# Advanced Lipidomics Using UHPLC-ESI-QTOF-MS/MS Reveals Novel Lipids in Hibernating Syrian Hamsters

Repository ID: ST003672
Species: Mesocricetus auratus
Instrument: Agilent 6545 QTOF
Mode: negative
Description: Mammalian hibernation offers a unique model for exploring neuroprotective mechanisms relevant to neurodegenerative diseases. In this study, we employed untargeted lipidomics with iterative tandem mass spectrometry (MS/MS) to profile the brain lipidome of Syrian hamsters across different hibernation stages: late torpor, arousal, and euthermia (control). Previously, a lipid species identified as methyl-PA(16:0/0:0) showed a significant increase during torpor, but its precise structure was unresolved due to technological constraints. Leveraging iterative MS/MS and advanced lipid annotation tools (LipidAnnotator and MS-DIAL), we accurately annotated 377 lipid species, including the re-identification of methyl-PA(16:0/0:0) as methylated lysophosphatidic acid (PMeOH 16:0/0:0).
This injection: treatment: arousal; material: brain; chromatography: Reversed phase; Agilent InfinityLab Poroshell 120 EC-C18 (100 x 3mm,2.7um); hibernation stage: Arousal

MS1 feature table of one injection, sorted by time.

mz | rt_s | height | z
404.970 | 1057 | 8.7e2 | -
143.990 | 1058 | 5.6e3 | -
776.961 | 1058 | 9.5e2 | -
842.963 | 1058 | 8.8e2 | -
936.998 | 1058 | 7.7e2 | -
205.159 | 1059 | 8.9e2 | -
896.985 | 1060 | 1.4e3 | -
195.024 | 1060 | 8.0e2 | -
591.011 | 1063 | 8.4e2 | -
567.002 | 1063 | 8.2e2 | -
322.966 | 1065 | 1.9e3 | -
185.117 | 1065 | 7.7e2 | -
446.964 | 1065 | 1.2e3 | -
116.972 | 1067 | 4.6e3 | -
482.296 | 1067 | 7.7e2 | -
241.179 | 1068 | 7.7e2 | -
482.318 | 1068 | 8.9e2 | -
199.096 | 1068 | 8.1e2 | -
430.015 | 1069 | 9.6e2 | -
139.005 | 1069 | 9.3e2 | -
1030.011 | 1069 | 8.1e2 | -
804.935 | 1070 | 1.0e3 | -
687.022 | 1071 | 9.9e2 | -
571.192 | 1073 | 8.0e2 | -
858.947 | 1073 | 7.7e2 | -
540.980 | 1074 | 8.8e2 | -
255.196 | 1074 | 8.0e2 | -
773.003 | 1076 | 1.3e3 | -
115.919 | 1077 | 4.8e3 | -
132.922 | 1077 | 2.6e3 | -
818.948 | 1077 | 8.2e2 | -
429.013 | 1077 | 6.1e3 | -
551.022 | 1077 | 5.7e3 | 1
633.031 | 1077 | 2.6e3 | -
102.931 | 1077 | 2.5e3 | -
856.973 | 1077 | 2.0e3 | -
880.997 | 1077 | 1.7e3 | -
938.988 | 1077 | 1.5e3 | -
895.008 | 1077 | 1.4e3 | -
882.980 | 1077 | 1.2e3 | -
221.003 | 1077 | 8.4e2 | -
843.973 | 1077 | 8.0e2 | -
757.020 | 1078 | 5.5e3 | 1
923.004 | 1078 | 5.3e3 | 1
924.979 | 1078 | 4.0e3 | 1
608.992 | 1078 | 2.7e3 | -
635.008 | 1078 | 2.6e3 | 1
964.993 | 1078 | 2.4e3 | -
1046.995 | 1078 | 1.6e3 | 1
1088.982 | 1078 | 1.4e3 | -
839.024 | 1078 | 1.2e3 | -
1128.994 | 1078 | 8.7e2 | -
594.992 | 1078 | 8.6e2 | -
1302.872 | 1078 | 8.3e2 | -
1262.859 | 1078 | 8.1e2 | -
884.964 | 1078 | 2.7e3 | 1
759.000 | 1078 | 1.8e3 | -
1170.985 | 1078 | 1.3e3 | -
1252.989 | 1078 | 9.3e2 | -
678.971 | 1078 | 9.1e2 | -
341.107 | 1078 | 8.9e2 | -
1006.980 | 1078 | 8.6e2 | -
1039.925 | 1079 | 1.7e3 | 1
430.988 | 1079 | 1.3e3 | -
554.979 | 1079 | 9.3e2 | -
760.970 | 1079 | 8.5e2 | -
942.001 | 1079 | 8.1e2 | -
180.922 | 1079 | 7.9e2 | -
116.928 | 1079 | 5.4e3 | -
842.591 | 1079 | 4.1e3 | 1
574.973 | 1079 | 2.7e3 | -
656.975 | 1079 | 2.5e3 | -
471.002 | 1079 | 1.9e3 | -
780.966 | 1079 | 1.8e3 | -
553.005 | 1079 | 1.8e3 | -
224.911 | 1079 | 1.5e3 | -
390.891 | 1079 | 1.2e3 | -
512.990 | 1079 | 1.2e3 | -
870.621 | 1079 | 1.0e3 | -
472.975 | 1079 | 9.8e2 | -
554.895 | 1079 | 9.7e2 | -
111.044 | 1079 | 9.3e2 | -
904.957 | 1079 | 9.2e2 | -
862.968 | 1079 | 8.7e2 | -
872.637 | 1079 | 8.5e2 | -
173.081 | 1079 | 8.2e2 | -
348.985 | 1079 | 7.7e2 | -
126.058 | 1080 | 4.3e3 | -
184.897 | 1080 | 4.0e3 | -
492.970 | 1080 | 3.2e3 | 1
1020.025 | 1080 | 3.1e3 | 1
306.996 | 1080 | 2.9e3 | -
410.967 | 1080 | 2.5e3 | -
816.575 | 1080 | 1.9e3 | 1
844.603 | 1080 | 1.9e3 | -
188.898 | 1080 | 1.2e3 | -
131.034 | 1080 | 1.2e3 | -
185.898 | 1080 | 1.0e3 | -
308.887 | 1080 | 9.9e2 | -
822.953 | 1080 | 9.6e2 | -
